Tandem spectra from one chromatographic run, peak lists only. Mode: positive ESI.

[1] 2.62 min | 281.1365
         m/z         相対強度
    111.0818            8
    127.8876            8
    149.0624           10
    159.0898            8
    165.0922           12
    166.1117           11
    184.1128            8
    192.8618            8
    202.1410            8
    206.0631            8
    245.1562            8
    251.1236           18
    265.1545            8
    281.1349          100

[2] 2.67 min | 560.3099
         m/z         相対強度
    167.0706           16
    181.0500           12
    182.0500           11
    215.1387           32
    255.0978           21
    259.0585           11
    312.1913          100
    313.1930           13
    337.1059           26
    365.1380           28
    388.8268           10
    488.2981           14
    557.6064           11
    560.3149           22

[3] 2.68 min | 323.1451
         m/z         相対強度
    123.1152           12
    126.0891           43
    164.0552           12
    164.0741           14
    175.0795            9
    200.0934           16
    225.1569            9
    247.0759            9
    249.1113            9
    256.8261           10
    258.0709            9
    270.1212           10
    321.1317           13
    323.1436          100

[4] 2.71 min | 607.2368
         m/z         相対強度
    181.0420            8
    249.0759            6
    256.0660            6
    265.1434            6
    291.1138            6
    293.1427            6
    295.1512            9
    338.1018           10
    365.1383           14
    366.1279            6
    604.2618            6
    605.1940            9
    605.2260           10
    607.2371          100

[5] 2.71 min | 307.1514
         m/z         相対強度
     84.0817            9
    123.1143           10
    177.0360            9
    208.1257           16
    223.8201           11
    227.1662           12
    228.0582            9
    238.1581           12
    264.0471           15
    280.0591            9
    283.7274           10
    297.0918           10
    305.1397           10
    307.1507          100

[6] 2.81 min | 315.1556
         m/z         相対強度
    105.0325            6
    149.0586          100
    150.0609           12
    315.1551           13

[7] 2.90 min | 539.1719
         m/z         相対強度
    151.0336            6
    181.0546            9
    211.0954            6
    223.1261            7
    267.1518           12
    291.1236            7
    308.1563            7
    313.0918            6
    329.0843           20
    337.1022           15
    387.1157            6
    395.1352            8
    477.1751           17
    539.1719          100

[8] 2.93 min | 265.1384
         m/z         相対強度
    121.0653            4
    125.0605            4
    139.0533            4
    173.0582            5
    179.0690            3
    190.0599            4
    205.0819            5
    233.0991            3
    238.1609            3
    245.2626            3
    249.1477            4
    258.1732            4
    263.1291            4
    265.1407          100

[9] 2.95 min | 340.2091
         m/z         相対強度
     89.0581           63
    102.0669           14
    105.0320           21
    124.0791           26
    133.0856           47
    146.0951           18
    155.1017            9
    163.0745           38
    177.1110           30
    181.0539            6
    221.1387            9
    227.1435            7
    338.1080          100
    338.1642            7

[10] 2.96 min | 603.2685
         m/z         相対強度
    209.0487            4
    227.0588           14
    245.0691           27
    263.0803           28
    415.1633          100
    416.1666           20
    417.1702            5
    433.1741            4

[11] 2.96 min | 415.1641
         m/z         相対強度
    153.0195            4
    171.0320            5
    189.0433            7
    209.0482            9
    227.0603           30
    228.0615            6
    245.0697           78
    246.0758            8
    263.0792           73
    264.0798            9
    281.0853            4
    281.0993            4
    413.2055            4
    415.1643          100

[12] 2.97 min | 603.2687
         m/z         相対強度
    209.0481            5
    227.0582           15
    245.0688           35
    263.0791           40
    415.1627          100
    416.1667           16
    433.1765            6

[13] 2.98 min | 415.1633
         m/z         相対強度
    171.0330            8
    173.0584            6
    189.0442            7
    201.0460            5
    209.0472           17
    210.0439            5
    227.0581           20
    245.0693           40
    246.0707            7
    247.0777            5
    263.0791           55
    279.0642            5
    281.0910            5
    415.1653          100

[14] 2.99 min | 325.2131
         m/z         相対強度
     95.0492            8
    123.0408           10
    125.0927           10
    165.1376           17
    175.1117           11
    193.1266            9
    254.0097            9
    261.0423            8
    265.1976            8
    285.1244            8
    307.2044           59
    323.1102           17
    323.1762           19
    325.2147          100

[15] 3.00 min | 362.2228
         m/z         相対強度
     80.0531           25
     89.0577           83
    105.0320           40
    124.0785           16
    131.0695           14
    133.0849          100
    146.0937           14
    155.0991           62
    163.0749           48
    164.0773           24
    168.1062           13
    177.1136           18
    243.1036           15
    263.0777           16

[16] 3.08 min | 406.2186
         m/z         相対強度
    149.0604           36
    163.0722           50
    163.0929           35
    167.0642           62
    188.1074           63
    233.0777           39
    241.0487           37
    306.0818           36
    307.0968           35
    318.1388           46
    351.2257           37
    389.2252           38
    391.2172           45
    404.2387          100

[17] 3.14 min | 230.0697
         m/z         相対強度
    105.0323           88
    106.0360           10
    149.0588           17
    150.0608           24
    160.9899           18
    163.0284           12
    179.0011           33
    181.0384           12
    197.0108           33
    207.0546            7
    215.0219           67
    216.0250            8
    225.0647           10
    230.0702          100

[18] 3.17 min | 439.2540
         m/z         相対強度
     89.0591           21
    133.0849           27
    144.0765           13
    155.0956            6
    166.0884           22
    177.1125           12
    188.1015           18
    210.1126           11
    221.1388           10
    232.1349            5
    233.0800          100
    282.0821            5
    283.1775            5
    437.2551           16

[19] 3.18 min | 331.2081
         m/z         相対強度
    149.0590          100
    150.0642           11
    329.1900            7
    331.2079           89

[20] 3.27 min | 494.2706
         m/z         相対強度
    133.0839           30
    155.1032           12
    177.1131           24
    181.0476           17
    185.0791           18
    188.1056           20
    215.0221           15
    329.2111           13
    353.1221           19
    479.1195           16
    483.2768           24
    491.7800           14
    492.2736           14
    494.2657          100

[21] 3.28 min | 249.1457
         m/z         相対強度
    112.9884            9
    113.9763            8
    145.0506           11
    149.0627           13
    169.0898            9
    177.0243           12
    215.0352            8
    216.0467           10
    231.1430            9
    233.0669            9
    234.0418           13
    239.0940           11
    247.1271           10
    249.1449          100

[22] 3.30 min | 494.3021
         m/z         相対強度
     87.0439           26
     89.0576           75
    102.0681           20
    133.0830          100
    155.1014           17
    177.1111           69
    181.0526           15
    197.0135           14
    199.1183           16
    221.1378           18
    396.3294           16
    491.2243           16
    492.3027           13
    494.2954           20

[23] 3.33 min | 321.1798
         m/z         相対強度
    108.0783           29
    126.0905           64
    136.0745           52
    150.0907          100
    163.1105           16
    168.0999           98
    178.0864           33
    191.0733           19
    196.0949           62
    275.1622           37
    293.1869           41
    303.1665           73
    319.1531           29
    321.1768           68

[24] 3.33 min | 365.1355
         m/z         相対強度
     89.0454            1
    126.0943            2
    149.0954            2
    215.0225            1
    217.1514            2
    249.1184            2
    263.0769            2
    265.1442            1
    293.1337            2
    296.0700            2
    349.1976            2
    357.7549            1
    363.1793            9
    365.1349          100

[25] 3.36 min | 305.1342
         m/z         相対強度
    145.1008            8
    153.0989            8
    180.1027            9
    186.0543           10
    191.0855            7
    209.0645            6
    242.1167            9
    244.1493            7
    258.0003            8
    274.1409           14
    275.1432           13
    281.0700            7
    303.1273           10
    305.1358          100

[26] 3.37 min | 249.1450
         m/z         相対強度
    109.1003            8
    115.0522            6
    130.1296            6
    135.0343            6
    146.0625            6
    166.0623            6
    180.1378            7
    183.0111            6
    200.0546           13
    203.1406            4
    209.0733            6
    216.1156           13
    239.0964            6
    249.1460          100

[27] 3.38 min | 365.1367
         m/z         相対強度
    111.0759            2
    146.1061            2
    148.0814            2
    167.0720            2
    210.1303            2
    225.0939            2
    244.0807            2
    278.0984            3
    306.1953            2
    307.1469            2
    317.0956            2
    347.1852            3
    363.1898            4
    365.1344          100

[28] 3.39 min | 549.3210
         m/z         相対強度
    133.0844            5
    180.0993            6
    221.1324            5
    233.0791           16
    233.1202            6
    325.1014            6
    337.1050          100
    338.1062           24
    339.1113            8
    365.1346            5
    403.1246            5
    526.9919            6
    546.8488            5
    547.2353            5

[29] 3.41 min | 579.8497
         m/z         相対強度
     89.0570           26
    133.0843          100
    149.0598           39
    177.0562           28
    188.1017           32
    264.1251           25
    267.1559           58
    337.1045           29
    339.1229           32
    365.1298           38
    381.1121           24
    568.8539           28
    577.3179           44
    578.3152           39

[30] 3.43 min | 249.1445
         m/z         相対強度
     83.0880            4
     95.0836            4
     99.0085            4
    107.0854            6
    188.0296            4
    191.0181            6
    197.0063            4
    213.0828            5
    215.0186            3
    216.0834            3
    227.1108            4
    239.9607            5
    245.9704            3
    249.1442          100

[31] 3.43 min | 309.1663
         m/z         相対強度
    122.0928            9
    135.1143            9
    136.0385            9
    137.0942           15
    141.0943           11
    163.1817            9
    232.1135            9
    263.0823           11
    283.0687           10
    285.0610            8
    286.0685            9
    307.1497           29
    307.1891           17
    309.1673          100

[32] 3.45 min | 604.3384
         m/z         相対強度
    175.0797           10
    177.1148           10
    181.0540           10
    181.0846           12
    240.1126           16
    276.1440           10
    289.1010           10
    309.1992           10
    331.1821           11
    337.1100           10
    343.1545           10
    365.1410           20
    461.1690           10
    604.3395          100

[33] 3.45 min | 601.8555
         m/z         相対強度
    133.0845          100
    134.0912           44
    151.0386           83
    181.0484           55
    199.0915           47
    210.0895           55
    293.1785           54
    302.1042           51
    337.1024           69
    361.7269           47
    365.1328           90
    419.1067           53
    598.3624           64
    601.8484           95

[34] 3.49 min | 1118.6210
         m/z         相対強度
    199.1454           15
    227.1722           23
    256.1419           28
    284.1370           50
    326.2430           36
    390.2372           16
    416.1850           13
    479.9909           12
    531.2502          100
    532.2540           18
    588.3528           14
    694.3231           19
    871.4871           15
   1118.6246           77

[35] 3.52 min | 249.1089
         m/z         相対強度
    105.0342            8
    135.0953            3
    155.0218            3
    181.0697            3
    185.0395            4
    188.0822            4
    207.1131            4
    223.0986            3
    226.9535            3
    228.1042            3
    232.1250            4
    235.1232            4
    245.0852            3
    249.1112          100

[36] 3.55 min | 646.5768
         m/z         相対強度
    102.0564            6
    120.0802            7
    149.0600            7
    201.0781            5
    283.1494            5
    335.1770            6
    337.1045          100
    383.1649            6
    457.2156            9
    521.7278            6
    522.2352            8
    587.9495            5
    622.2851            8
    646.5745           18

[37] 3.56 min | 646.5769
         m/z         相対強度
    120.0808            7
    136.0712            8
    149.0602           13
    266.1246            7
    269.1246            6
    309.1612            6
    333.1638            7
    337.1030          100
    337.2014            9
    361.2083            6
    446.2646            7
    521.7277           14
    557.6373            6
    642.0677            6

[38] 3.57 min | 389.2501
         m/z         相対強度
    109.0652            2
    154.0686            3
    228.1041            3
    237.0870            3
    245.1385            5
    259.0687            3
    304.0748            3
    305.0744            3
    337.1114            6
    352.1281            3
    357.1247            4
    359.2055            3
    369.1307            5
    389.2488          100

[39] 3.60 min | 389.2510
         m/z         相対強度
    141.0503            4
    155.1078            5
    169.0960            6
    191.1005            5
    215.0902            5
    217.0793           11
    247.0877            6
    293.1281            5
    333.1639            7
    353.2294            5
    357.1089            4
    387.1882            7
    387.2398            9
    389.2502          100

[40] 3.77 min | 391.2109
         m/z         相対強度
    149.0572           19
    157.0880           18
    169.0956           17
    175.0761           25
    183.1013           20
    202.0902           21
    217.1457           26
    231.1297           30
    245.1392           35
    331.2158           20
    355.2087           28
    373.2218          100
    389.1848           54
    389.2467           20

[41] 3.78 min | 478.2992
         m/z         相対強度
    250.1480            3
    251.1624            4
    351.1826            3
    380.2700            2
    380.3314           52
    381.3317           21
    382.3374            4
    398.3401           30
    399.3442            6
    475.2161            3
    475.2546            5
    475.3123            3
    476.2759            2
    478.3008          100

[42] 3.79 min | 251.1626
         m/z         相対強度
     84.0488            4
    113.0588            5
    138.1339            5
    150.0595            4
    153.0904            5
    178.9764            4
    180.0589            4
    185.0647            4
    205.0348            4
    207.1112            4
    217.0800            5
    220.0009            5
    239.0963            4
    251.1631          100

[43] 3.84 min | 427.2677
         m/z         相対強度
     99.0801           18
    106.0776           11
    119.0371            9
    122.0350           13
    125.0951           12
    149.0645           10
    190.9653           10
    197.0082           14
    255.0948           10
    308.1139           11
    425.1726           12
    425.2091           17
    425.2420           19
    427.2680          100

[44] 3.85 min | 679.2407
         m/z         相対強度
    165.0511            4
    335.1825            7
    337.1039           55
    338.1005            9
    365.1370          100
    366.1394           25

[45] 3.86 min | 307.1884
         m/z         相対強度
    143.0419            8
    149.1350            7
    165.0935            8
    179.0350            6
    180.1014            6
    189.1223            7
    192.1450            6
    211.9982            6
    214.9263            5
    247.0942            7
    249.1405            7
    263.0554            5
    305.1700            8
    307.1859          100

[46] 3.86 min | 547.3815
         m/z         相対強度
    123.0456            6
    211.1366            8
    233.0721           13
    234.0858            6
    261.1142            8
    337.1030          100
    338.1104           22
    377.1802            6
    381.1299            7
    527.0016           10
    545.2475            8
    545.3223            9
    545.3779            7
    547.3848           43

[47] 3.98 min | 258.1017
         m/z         相対強度
    105.0318           29
    117.0882            7
    160.9910            9
    163.0751           20
    164.0808           26
    179.0011           22
    197.0146           31
    197.0829           32
    206.0847           10
    207.0587            7
    215.0214           69
    216.0226            9
    239.1265            8
    258.1016          100

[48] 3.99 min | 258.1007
         m/z         相対強度
    105.0326            9
    106.0366           23
    117.0945            7
    160.9947           15
    163.0766           38
    164.0758           43
    179.0055           23
    179.1109            8
    197.0143           26
    197.0790           18
    206.0877           11
    215.0215           53
    235.1074           10
    258.0998          100

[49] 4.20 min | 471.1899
         m/z         相対強度
    209.0459            8
    227.0591           20
    245.0687           27
    246.0677            6
    263.0824           21
    301.0926           20
    309.2550            6
    319.1042           10
    337.2509            7
    355.2568           15
    356.2617           11
    373.2689            9
    469.2243            7
    471.1887          100

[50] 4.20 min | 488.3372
         m/z         相対強度
    171.1027           15
    227.1280           51
    243.0349           15
    245.1382           46
    261.0419           52
    262.0450           20
    279.0547           14
    381.2800           15
    410.3002           25
    428.3179           36
    429.3198           16
    469.1508           37
    471.2574           26
    488.3409          100

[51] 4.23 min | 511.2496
         m/z         相対強度
    149.1309           10
    175.0648            6
    268.1252            6
    285.1275            5
    307.1891            6
    323.1385            6
    343.1826            5
    364.0155            6
    477.3301            7
    509.1918            5
    509.2393           12
    509.2751           12
    509.3040            9
    511.2488          100

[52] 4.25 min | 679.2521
         m/z         相対強度
    285.1010            5
    337.1061           54
    338.1041           11
    349.2007            5
    351.2116            8
    365.1357          100
    366.1072            5
    366.1378           16
    392.2225            5

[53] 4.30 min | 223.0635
         m/z         相対強度
    148.9885           20
    157.0515           14
    159.9499           15
    165.0836           32
    173.9919           15
    177.9609           23
    191.1075           17
    201.0789           19
    202.0842           21
    202.1024           18
    207.0318           48
    213.0853           21
    216.0007           16
    223.0625          100

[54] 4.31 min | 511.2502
         m/z         相対強度
     83.0421            4
    148.1248            5
    285.0973            5
    286.1221            4
    287.1259            4
    297.2104            5
    329.2185            4
    351.0943            7
    376.0435            5
    401.1876            6
    439.0230            4
    509.2371           11
    509.2896            9
    511.2520          100

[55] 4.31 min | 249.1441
         m/z         相対強度
     95.0853            5
    105.0822           11
    109.0997            8
    131.0039            6
    149.0107            5
    179.0538            6
    179.9887            5
    187.0278            5
    202.0497            5
    213.0450            5
    214.0902            7
    231.1287           16
    236.1388            9
    249.1451          100

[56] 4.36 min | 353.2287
         m/z         相対強度
    105.0302           10
    171.0779            8
    193.0790            8
    195.1011            8
    210.0773            8
    215.0176            7
    217.0171            7
    233.1428           11
    239.1299            7
    291.2015            8
    305.1586            8
    351.1482            7
    351.2172           82
    353.2278          100

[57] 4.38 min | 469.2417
         m/z         相対強度
    105.0345           10
    133.0976           12
    139.1100           10
    149.0657           11
    203.0517           10
    209.1174           13
    225.1053           11
    261.1047           26
    265.1416           10
    267.1200           10
    379.2854           12
    449.2875           12
    467.2343           56
    469.2397          100

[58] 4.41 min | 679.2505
         m/z         相対強度
    333.1979            5
    337.1038           67
    338.1047           11
    365.1341          100
    366.1377           18

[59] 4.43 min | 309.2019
         m/z         相対強度
    112.1174           10
    129.0561           11
    137.0958           24
    191.1111           10
    195.1391           11
    197.0094           10
    211.1164           11
    255.1338           11
    291.1888           19
    293.2090           34
    307.1927           31
    307.2244           14
    307.2496           12
    309.2040          100

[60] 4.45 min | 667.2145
         m/z         相対強度
    337.1033           52
    337.1976            4
    338.1052            9
    353.0993          100
    354.1018           24

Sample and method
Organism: Homo sapiens
MS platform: maXis
This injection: material: feces
Study: Danone fermentation study
Accession: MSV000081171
